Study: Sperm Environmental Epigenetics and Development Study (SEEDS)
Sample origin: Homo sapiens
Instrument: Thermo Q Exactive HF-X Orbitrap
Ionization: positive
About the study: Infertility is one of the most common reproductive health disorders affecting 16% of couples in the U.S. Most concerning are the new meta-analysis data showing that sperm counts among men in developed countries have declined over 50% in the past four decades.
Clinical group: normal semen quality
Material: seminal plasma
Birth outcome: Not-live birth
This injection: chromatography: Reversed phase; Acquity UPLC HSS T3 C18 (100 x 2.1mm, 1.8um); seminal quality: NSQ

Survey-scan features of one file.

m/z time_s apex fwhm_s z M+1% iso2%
88.9684 602 8.1e5 242 - - -
247.1692 604 2.1e7 4 1 18 -
323.1827 604 1.5e7 4 - - -
265.1797 604 6.9e6 4 - - -
263.1641 604 5.3e6 7 - - -
136.9897 604 5.0e6 24 - - -
245.1535 604 3.1e6 6 - - -
498.2852 605 1.5e7 6 1 31 -
117.0911 605 5.1e6 49 1 8 -
415.2088 605 4.8e6 4 - - -
419.2403 607 8.9e6 4 - - -
331.1902 607 8.2e6 16 1 20 -
387.1776 608 1.9e7 4 - - -
492.3069 608 1.1e7 4 - - -
347.1851 608 1.0e7 4 - - -
463.2303 608 2.8e6 6 - - -
423.2376 608 2.6e6 6 - - -
359.2214 608 1.8e6 7 - - -
443.2040 608 1.2e6 7 - - -
377.2321 608 1.1e6 7 - - -
403.2101 608 1.0e6 17 - - -
385.2007 608 7.5e5 9 - - -
463.2803 610 2.5e6 9 - - -
237.1096 610 1.1e6 7 - - -
409.1897 611 1.3e7 7 1 22 -
263.2004 611 9.1e6 7 1 20 -
273.1847 611 6.4e6 9 1 18 -
289.2160 611 4.0e6 7 - - -
425.1621 611 4.0e6 6 - - -
121.1013 611 3.3e6 7 - - -
406.1437 611 3.2e6 7 - - -
291.1953 611 3.2e6 7 - - -
427.1625 611 2.7e6 6 - - -
275.2004 611 2.5e6 9 - - -
271.2055 611 2.2e6 9 - - -
259.1692 611 2.0e6 7 - - -
245.1899 611 1.9e6 7 - - -
349.2372 611 1.7e6 9 - - -
265.2161 611 1.6e6 6 - - -
147.1169 611 1.4e6 9 - - -
